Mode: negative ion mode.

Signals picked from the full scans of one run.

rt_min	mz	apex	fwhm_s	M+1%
4.92	1072.131	9.4e1	4	-
4.92	1041.165	8.4e1	4	-
4.92	207.027	7.1e1	4	-
4.93	748.040	6.1e1	5	-
4.95	463.931	5.3e1	6	-
4.95	917.225	5.1e1	3	-
4.96	577.147	2.6e2	4	34
4.96	395.001	6.6e1	6	-
4.97	680.133	7.1e1	5	-
4.97	338.059	5.9e1	5	-
4.98	223.046	1.6e3	4	-
4.98	133.011	1.2e3	9	-
4.98	164.041	8.2e2	5	-
4.98	701.108	2.1e2	5	-
4.98	420.984	7.0e1	3	-
4.98	421.990	6.9e1	6	-
4.98	1073.122	6.2e1	4	-
4.99	1125.040	6.3e1	3	82
5.00	134.017	8.5e1	4	-
5.00	525.996	8.2e1	4	-
5.01	711.127	5.3e1	5	-
5.02	494.076	6.2e1	3	-
5.07	357.131	1.7e2	5	19
5.07	519.180	9.4e1	4	-
5.08	753.223	7.2e1	6	-
5.12	137.007	5.2e1	3	-
5.12	207.028	6.2e1	5	-
5.13	469.203	1.2e2	5	24
5.25	577.148	1.3e2	7	40
5.27	501.160	1.0e2	6	19
5.27	500.147	7.2e1	4	-
5.28	462.071	3.4e3	3	-
5.28	478.079	1.1e3	6	20
5.28	463.087	9.7e2	5	-
5.28	464.082	8.8e2	5	18
5.28	561.005	1.1e2	5	-
5.28	789.219	6.8e1	6	-
5.33	419.133	7.7e1	5	-
5.34	821.315	1.7e2	5	51
5.34	777.321	5.9e1	5	-
5.36	837.317	1.4e2	3	45
5.41	500.153	1.3e2	3	-
5.42	736.086	7.4e1	6	43
5.43	591.161	1.5e3	5	29
5.44	691.094	7.7e1	5	-
5.47	223.062	5.1e1	4	-
5.58	677.132	6.4e1	15	-
5.66	225.110	6.3e1	7	-
5.71	508.092	1.0e2	6	24
5.74	591.162	1.3e3	6	32
5.74	736.082	1.2e2	6	-
5.75	691.089	5.9e1	5	-
5.77	807.303	1.3e2	7	45
5.85	464.100	7.7e1	8	-
5.98	556.060	3.2e2	7	-
5.98	975.201	1.9e2	7	39
5.98	873.268	9.0e1	5	-
5.98	991.174	6.7e1	5	-
5.98	957.214	5.9e1	4	-
5.98	1022.128	5.7e1	8	-
5.98	248.847	5.1e1	7	-
5.99	476.058	5.0e3	6	-
5.99	478.091	3.6e3	7	-
5.99	477.085	3.5e3	6	-
5.99	953.215	6.7e2	6	40
5.99	575.023	3.8e2	8	-
5.99	476.617	3.5e2	6	-
5.99	480.102	2.3e2	4	-
5.99	1483.238	1.0e2	5	138
5.99	969.214	7.4e1	7	-
5.99	558.055	7.1e1	7	-
5.99	1488.255	6.2e1	6	-
6.00	476.757	9.5e2	4	-
6.00	1006.127	4.7e2	6	44
6.00	480.100	2.1e2	7	-
6.00	998.274	1.5e2	7	-
6.00	577.023	9.4e1	7	-
6.00	547.035	8.2e1	7	-
6.00	1000.272	5.8e1	7	-
6.00	428.102	5.3e1	8	-
6.00	575.018	4.1e2	9	-
6.00	977.185	1.7e2	5	43
6.01	479.111	4.2e2	9	-
6.01	474.090	5.3e1	6	-
6.02	529.017	7.7e1	7	-
6.02	976.194	7.1e1	4	-
6.02	546.067	6.5e1	9	-
6.02	999.281	6.2e1	6	-
6.03	578.023	6.4e1	7	-
6.05	576.025	1.3e2	8	-
6.06	492.094	1.5e3	11	20
6.19	591.165	2.1e2	18	34
6.30	519.311	6.9e1	10	-
6.71	506.106	7.6e1	5	-
6.75	506.114	8.0e1	10	-
6.78	444.130	1.3e2	12	-
6.79	444.135	1.1e2	7	-
8.97	530.083	2.0e2	11	-
11.47	265.145	5.6e1	11	-
11.51	265.147	5.3e1	11	25
11.73	265.145	5.0e1	3	-
11.88	265.144	5.0e1	3	-
12.68	311.167	5.1e1	19	-
12.98	115.919	8.1e1	113	-
13.08	485.276	6.4e1	13	-
13.18	485.283	6.2e1	12	-
13.32	485.276	6.8e1	17	-
15.04	117.925	5.2e1	19	-
15.05	325.181	5.8e1	3	-
15.06	405.268	6.8e1	12	-
15.09	134.893	9.2e1	73	-
15.14	117.927	6.3e1	12	-
15.16	405.263	8.0e1	7	-
15.17	200.856	6.0e1	2	-
15.17	144.921	5.3e1	39	-
15.20	199.850	8.3e1	19	-
15.26	116.923	3.7e2	108	-
15.30	405.263	1.0e2	4	-
15.37	216.851	5.4e1	15	-
15.42	117.926	8.4e1	57	-
15.62	405.264	1.2e2	29	-
15.71	199.850	9.6e1	65	-
15.84	355.155	6.3e1	7	-
15.85	199.848	8.9e1	4	-
15.97	467.314	1.7e2	7	31
15.97	101.931	5.0e1	8	-
15.98	200.856	1.1e2	42	-
16.26	683.500	2.2e2	14	57
16.31	741.421	5.7e1	3	-
16.34	405.265	1.4e2	67	-
16.40	572.426	3.4e2	14	-
16.42	573.429	1.4e2	9	-
16.45	495.308	2.0e2	5	33
16.53	523.337	6.4e1	5	-
16.58	451.316	6.3e2	4	34
16.62	467.338	5.2e1	2	-
16.82	451.323	6.2e1	5	-
16.92	437.339	2.7e2	4	35
17.03	115.915	4.8e2	169	-
17.03	113.925	5.3e1	54	-
17.04	100.930	2.8e2	155	-
17.04	136.890	1.4e2	49	-
17.04	117.923	7.3e1	81	-
17.04	451.319	5.6e1	4	-
17.05	495.343	9.9e1	4	-
17.05	101.930	5.4e1	16	-
17.06	465.329	1.2e3	3	-
17.06	467.337	1.1e2	2	-
17.07	134.892	3.0e2	50	17
17.07	200.855	1.5e2	44	-
17.07	199.851	1.1e2	9	-
17.07	234.820	7.5e1	8	-
17.07	218.826	6.9e1	18	-
17.07	437.342	5.0e1	9	-
17.08	479.314	1.8e2	3	35
17.08	234.816	6.2e1	4	-
17.11	101.934	5.4e1	3	-
17.12	697.510	6.6e1	7	-
17.12	144.920	5.5e1	8	-
17.15	481.329	3.6e2	5	40
17.16	481.326	4.2e2	7	34
17.16	234.818	6.3e1	3	-
17.19	451.349	3.8e2	3	38
17.19	112.984	1.3e2	98	-
17.20	101.931	4.9e1	15	-
17.23	465.334	7.9e1	11	-
17.24	199.851	9.0e1	3	-
17.26	669.518	2.4e2	5	49
17.26	479.345	8.6e1	5	51
17.28	199.847	8.2e1	4	-
17.30	144.923	5.9e1	22	-
17.38	199.851	9.4e1	7	-
17.38	451.335	6.0e1	8	39
17.41	697.506	6.3e1	6	59
17.45	467.312	6.5e1	7	40
17.45	117.925	5.5e1	7	-
17.54	199.851	7.7e1	3	-
17.56	234.817	7.2e1	20	-
17.56	113.925	5.0e1	17	-
17.59	669.493	9.1e1	7	51
17.60	669.483	1.2e2	4	40
17.60	125.901	5.9e1	5	-
17.61	114.936	7.7e1	7	-
17.61	123.903	7.5e1	6	-
17.63	132.867	5.2e1	11	-
17.64	405.265	2.2e2	49	27
17.66	405.262	1.9e2	6	31
17.66	117.922	6.3e1	11	-
17.68	199.849	6.9e1	8	-
17.72	697.478	1.9e2	5	50
17.77	144.923	6.5e1	16	-
17.82	110.941	5.2e2	2	-
17.82	144.903	4.5e2	2	-
17.82	102.911	4.5e2	2	-
17.82	104.909	3.0e2	2	-
17.82	114.938	2.6e2	2	-
17.82	148.898	2.6e2	2	-
17.82	157.931	1.1e2	3	-
17.82	738.600	9.3e1	2	-
17.83	180.860	6.2e2	2	-
17.83	178.863	5.2e2	2	-
17.83	182.858	4.9e2	3	-
17.83	138.868	3.2e2	3	-
17.83	184.858	2.2e2	2	-
17.83	324.760	1.9e2	2	-
17.83	921.427	7.8e1	3	-
17.83	566.674	6.9e1	3	-
17.83	172.830	5.9e2	3	-
17.83	461.785	6.1e1	3	-
17.84	170.832	3.5e2	5	-
17.84	168.836	2.6e2	4	-
17.84	115.920	1.1e2	3	-
17.84	102.948	9.5e1	3	-
17.86	206.826	6.5e1	5	-
17.86	208.823	4.9e1	4	-
17.87	116.926	2.3e2	6	-
17.87	196.810	7.3e1	2	-
17.87	163.843	5.1e1	8	-
17.88	201.800	2.9e2	3	-
17.88	134.893	2.2e2	2	-
17.88	193.815	1.5e2	2	-
17.88	158.847	1.3e2	2	-
17.88	166.834	7.9e1	2	-
17.88	314.732	5.7e1	4	-
17.89	164.835	3.5e2	4	-
17.89	141.869	6.3e1	6	-
17.89	176.835	9.2e1	4	-
17.89	178.837	6.5e1	3	-
17.90	127.871	1.1e2	7	-
17.90	128.878	6.5e1	7	-
17.91	125.872	1.7e2	7	-
17.91	207.831	7.2e1	7	-
17.92	126.881	9.4e1	8	-
17.93	172.867	5.8e1	5	-
17.94	297.822	5.4e1	9	-
17.94	253.836	6.1e1	8	-
17.96	180.897	7.7e1	6	-
17.97	173.871	9.7e1	16	-
17.98	173.868	7.5e1	6	-
17.99	217.859	1.0e2	18	-
17.99	525.710	5.1e1	11	-
18.00	146.937	1.2e2	17	-
18.00	541.697	6.2e1	3	-
18.00	102.948	1.5e2	24	-
18.00	453.776	6.8e1	7	-
18.00	352.852	6.2e1	14	-
18.00	174.877	5.9e1	8	-
18.01	263.862	1.2e2	3	-
18.01	307.852	1.2e2	13	-
18.01	570.705	7.2e1	14	-
18.01	469.775	6.3e1	13	-
18.03	190.926	1.3e2	8	-
18.05	262.857	8.8e1	15	-
18.05	541.709	5.0e1	9	-
18.19	263.861	5.9e1	3	-
18.20	137.007	6.0e1	17	-
18.21	262.855	5.3e1	6	-
18.27	173.868	5.8e1	10	-
18.65	137.008	5.9e1	24	-
19.27	137.007	6.1e1	42	-
